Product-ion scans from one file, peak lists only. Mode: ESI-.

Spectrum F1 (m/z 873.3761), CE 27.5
<peaks>
597.2917  1000
565.3023  359
341.0877  813
179.0340  364
121.0284  455
101.0232  876
89.0232  549
85.0282  362
71.0125  609
68.9969  454
</peaks>

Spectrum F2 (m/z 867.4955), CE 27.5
<peaks>
793.5421  287
397.1349  445
379.1244  170
256.2360  104
255.2326  788
171.1018  1000
101.0233  128
89.0231  163
78.9577  138
71.0125  179
</peaks>

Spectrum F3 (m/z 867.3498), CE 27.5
<peaks>
403.1242  645
371.0981  452
223.0607  428
179.0555  680
121.0284  1000
119.0339  281
101.0232  421
95.0490  331
89.0231  689
71.0125  447
</peaks>

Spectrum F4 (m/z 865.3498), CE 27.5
<peaks>
865.3499  1000
199.0970  92
191.0554  209
155.1068  307
153.0185  243
152.0105  775
137.0961  69
109.0284  298
108.0205  816
85.0281  77
</peaks>

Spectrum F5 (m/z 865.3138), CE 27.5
<peaks>
865.3135  85
343.1400  59
205.0500  125
199.0970  63
165.0548  115
163.0392  414
161.0598  71
155.1068  64
150.0313  105
119.0491  1000
</peaks>

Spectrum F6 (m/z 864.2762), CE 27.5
<peaks>
460.1461  467
428.1193  576
280.0825  1000
204.0661  559
134.0237  397
121.0284  244
101.0233  376
95.0490  494
89.0232  448
71.0125  440
</peaks>

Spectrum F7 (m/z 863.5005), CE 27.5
<peaks>
415.1450  86
397.1348  405
379.1237  86
255.2325  544
227.1284  127
209.1176  1000
125.0233  66
101.0232  124
89.0231  153
71.0125  162
</peaks>

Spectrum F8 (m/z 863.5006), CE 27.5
<peaks>
415.1458  73
397.1347  302
379.1245  68
255.2327  422
227.1283  106
209.1177  1000
113.0233  55
101.0232  99
89.0232  114
71.0125  119
</peaks>

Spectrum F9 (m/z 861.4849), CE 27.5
<peaks>
861.4848  540
397.1348  531
255.2326  747
225.1127  353
207.1020  1000
163.1120  173
109.0647  296
101.0232  189
89.0232  221
71.0125  303
</peaks>

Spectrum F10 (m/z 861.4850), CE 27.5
<peaks>
861.4846  509
397.1347  358
255.2326  583
225.1127  469
207.1020  1000
163.1120  207
109.0648  352
101.0232  152
89.0232  176
71.0125  240
</peaks>

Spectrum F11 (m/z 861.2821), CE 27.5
<peaks>
450.1483  134
449.1450  1000
191.0553  157
173.0447  395
163.0755  496
148.0521  470
111.0440  125
93.0333  910
87.0075  167
67.0176  131
</peaks>

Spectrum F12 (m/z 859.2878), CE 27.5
<peaks>
698.2382  39
697.2346  225
353.0874  113
192.0588  37
191.0553  1000
179.0342  58
161.0234  48
135.0441  80
93.0334  45
85.0282  67
</peaks>

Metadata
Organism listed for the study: Lonicera japonica
Mass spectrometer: Q Exactive
Title: Reference metabolome of Lonicera japonica, several tissues, redundant spectra removed
